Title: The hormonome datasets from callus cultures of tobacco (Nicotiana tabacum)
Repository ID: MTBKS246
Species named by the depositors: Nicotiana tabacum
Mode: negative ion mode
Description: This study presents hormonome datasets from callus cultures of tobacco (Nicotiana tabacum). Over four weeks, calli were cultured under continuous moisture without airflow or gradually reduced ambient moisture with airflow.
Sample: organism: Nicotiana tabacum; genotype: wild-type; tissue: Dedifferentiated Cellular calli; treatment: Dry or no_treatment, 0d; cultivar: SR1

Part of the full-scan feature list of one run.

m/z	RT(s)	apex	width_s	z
214.088	948	1.1e3	3	-
214.003	949	2.2e3	5	-
214.109	949	1.2e3	4	-
214.154	950	8.3e2	3	-
209.094	952	9.1e3	83	-
209.056	952	1.7e3	5	-
209.013	954	1.7e3	4	-
209.139	955	1.9e3	3	-
214.150	955	1.5e3	5	-
214.145	956	1.8e3	18	-
209.101	956	1.1e6	6	-
209.093	959	4.6e3	3	-
209.057	959	2.1e3	2	-
214.145	959	1.2e3	3	-
214.063	959	1.2e3	8	-
209.013	959	1.3e3	8	-
209.155	960	1.4e3	3	-
208.940	961	2.7e3	29	-
214.150	961	1.4e3	2	-
214.181	962	1.6e3	5	-
209.094	962	6.2e3	5	-
208.985	963	1.5e3	10	-
209.021	963	9.4e2	2	-
214.063	966	1.7e3	9	-
214.036	966	9.6e2	5	-
209.072	967	2.1e4	6	-
209.110	967	4.1e3	7	-
214.145	967	1.3e3	9	-
209.101	969	1.0e6	7	-
209.082	969	4.8e5	6	-
214.018	970	4.3e3	5	-
214.109	971	1.1e3	3	-
208.985	972	1.8e3	5	-
214.036	972	6.7e2	3	-
214.109	975	1.3e3	8	-
214.150	976	1.1e3	3	-
214.072	978	7.3e2	3	-
208.985	978	1.5e3	3	-
213.952	979	9.6e2	2	-
214.018	980	2.3e3	4	-
209.009	980	4.1e3	149	-
209.013	982	1.8e3	7	-
214.003	983	2.0e3	8	-
214.063	984	1.9e3	21	-
208.985	985	1.8e3	12	-
214.145	988	5.4e3	9	-
214.088	988	5.1e3	8	-
209.155	989	7.3e3	7	-
214.051	990	8.6e2	2	-
214.117	995	6.8e3	10	-
214.109	997	1.1e3	3	-
214.036	998	8.3e2	3	-
209.057	1000	2.3e3	25	-
209.021	1001	9.4e2	5	-
209.046	1003	1.1e4	149	-
214.036	1003	1.1e3	2	-
214.153	1003	3.3e3	9	-
209.014	1005	1.1e3	2	-
209.021	1008	1.2e3	6	-
214.036	1008	7.6e2	3	-
214.003	1009	2.1e3	25	-
209.072	1010	7.7e2	3	-
214.109	1010	1.4e3	5	-
209.013	1010	1.3e3	12	-
208.940	1011	3.0e3	24	-
208.985	1012	1.9e3	4	-
209.155	1012	2.3e3	8	-
214.072	1014	1.0e3	3	-
214.153	1018	1.6e3	3	-
214.063	1019	1.5e3	4	-
214.109	1019	1.1e3	5	-
331.228	1021	9.6e2	2	-
333.219	1022	1.8e3	7	-
331.168	1022	1.9e3	3	-
331.071	1024	2.1e3	2	-
331.104	1024	1.8e3	9	-
333.156	1025	4.0e3	4	-
333.023	1025	1.9e3	4	-
331.192	1026	2.1e3	3	-
330.991	1026	1.6e3	5	-
331.148	1026	1.9e3	3	-
331.131	1028	6.9e3	19	-
333.099	1028	2.4e3	3	-
331.240	1028	8.9e3	7	-
333.182	1029	3.2e3	7	-
333.111	1030	3.1e3	10	-
331.141	1031	1.6e4	9	-
333.151	1031	2.5e4	5	-
333.171	1034	1.1e4	20	-
333.120	1034	2.2e3	2	-
333.155	1036	3.5e3	4	-
331.249	1036	1.7e4	6	-
331.120	1037	6.4e3	9	-
331.105	1037	2.3e3	3	-
333.208	1038	1.6e3	6	-
331.107	1039	2.3e3	3	-
333.023	1039	2.4e3	14	-
333.099	1041	2.6e3	10	-
333.120	1041	1.6e3	2	-
331.149	1041	4.3e3	3	-
331.167	1042	5.5e3	6	-
331.203	1042	3.7e3	9	-
333.192	1043	4.0e4	6	-
333.119	1046	2.0e3	4	-
331.104	1047	1.5e3	3	-
333.208	1047	2.9e3	9	-
333.031	1049	8.9e3	6	-
331.240	1051	1.9e6	8	-
333.229	1051	1.9e3	5	-
333.245	1051	1.4e4	7	-
333.099	1051	2.5e3	6	-
333.182	1054	1.6e3	8	-
333.229	1055	1.9e3	2	-
331.095	1055	1.8e3	2	-
331.104	1056	1.6e3	3	-
331.249	1056	6.1e3	2	-
331.192	1056	4.0e3	7	-
333.182	1058	1.8e3	2	-
333.023	1058	1.8e3	2	-
331.203	1059	3.5e3	8	-
331.240	1062	8.1e5	5	-
333.245	1062	7.8e3	5	-
333.119	1062	1.8e3	9	-
333.110	1063	1.5e4	6	-
333.089	1064	1.3e3	2	-
333.156	1065	4.9e3	37	-
333.023	1066	2.7e3	5	-
333.119	1066	1.7e3	2	-
333.183	1068	2.8e3	16	-
331.104	1068	1.6e3	4	-
333.147	1069	2.7e3	10	-
333.245	1071	2.6e3	5	-
333.031	1071	2.2e3	3	-
333.074	1071	1.1e3	3	-
331.240	1071	3.2e5	5	-
331.177	1074	8.4e4	15	-
333.031	1075	1.3e3	2	-
331.203	1076	1.2e4	6	-
331.133	1077	3.1e3	4	-
331.070	1077	2.8e3	4	-
331.121	1079	7.3e3	12	-
333.152	1079	9.3e3	6	-
331.104	1080	2.7e3	9	-
331.192	1080	2.1e3	11	-
333.168	1081	2.3e6	6	-
331.095	1084	2.5e3	6	-
331.167	1086	5.6e3	11	-
333.156	1088	5.0e3	23	-
333.207	1089	1.6e3	3	-
333.284	1091	2.4e3	3	-
331.249	1092	1.6e4	8	-
333.100	1092	2.4e3	5	-
333.120	1094	1.1e3	3	-
333.112	1095	2.4e3	2	-
333.208	1095	1.7e3	5	-
331.177	1096	7.3e4	9	-
333.023	1096	2.1e3	5	-
333.075	1097	2.7e3	15	-
333.182	1097	2.2e3	14	-
331.153	1098	5.4e4	6	-
333.111	1098	2.5e3	5	-
333.208	1099	1.8e3	2	-
331.203	1102	3.4e3	14	-
331.105	1104	1.8e3	3	-
331.131	1104	1.8e3	4	-
333.229	1105	4.4e3	15	-
331.167	1105	2.1e3	8	-
331.192	1106	2.9e3	9	-
333.192	1108	2.4e4	5	-
322.203	1112	7.5e3	4	-
322.151	1113	3.8e3	5	-
322.143	1113	3.6e3	5	-
328.222	1115	6.6e5	6	-
328.149	1119	3.8e3	8	-
322.094	1119	1.5e3	4	-
322.143	1121	3.1e3	3	-
328.177	1122	3.3e3	13	-
328.119	1126	3.5e3	16	-
322.130	1127	2.2e3	10	-
322.166	1128	2.9e3	16	-
328.139	1130	6.2e3	8	-
328.223	1132	6.9e5	7	-
322.187	1137	6.9e3	6	-
322.140	1140	2.3e3	7	-
322.203	1142	5.5e3	6	-
322.130	1144	1.7e3	4	-
322.143	1144	3.0e3	3	-
328.175	1144	7.5e3	6	-
328.149	1146	4.3e3	9	-
322.130	1149	2.0e3	2	-
322.145	1150	2.1e3	3	-
322.094	1150	2.5e3	6	-
328.130	1151	3.1e3	4	-
322.138	1152	2.0e3	2	-
322.166	1153	6.0e3	9	-
322.139	1155	2.0e3	3	-
322.108	1156	2.0e3	4	-
322.130	1158	1.6e3	4	-
322.094	1158	1.2e3	3	-
328.222	1159	4.5e5	7	-
322.211	1162	1.8e3	11	-
322.094	1164	1.6e3	8	-
328.148	1164	1.7e3	4	-
322.130	1165	2.3e3	14	-
328.167	1166	1.4e3	3	-
322.175	1170	1.2e4	8	-
322.143	1171	3.6e3	10	-
328.223	1174	6.2e6	6	-
322.203	1174	2.0e5	7	-
322.130	1181	2.9e3	8	-
328.177	1183	2.2e3	15	-
328.249	1183	2.0e3	3	-
328.053	1184	1.7e3	3	-
322.143	1184	2.6e3	6	-
322.130	1191	1.6e3	3	-
328.053	1191	1.4e3	2	-
328.120	1192	2.9e3	10	-
322.175	1192	1.1e4	8	-
328.052	1195	1.3e3	2	-
322.130	1196	2.7e3	5	-
322.166	1197	2.4e3	13	-
328.089	1199	1.4e3	5	-
322.188	1199	1.3e4	6	-
322.211	1199	4.4e3	6	-
328.149	1204	5.4e3	9	-
322.136	1206	4.1e4	8	-
328.177	1206	1.5e3	4	-
328.089	1209	9.8e2	2	-
328.120	1210	1.4e3	3	-
328.140	1211	8.8e3	8	-
328.213	1212	3.2e3	3	-
328.149	1214	1.3e3	2	-
328.157	1216	1.6e3	2	-
328.177	1226	1.6e3	17	-
322.166	1226	2.6e3	7	-
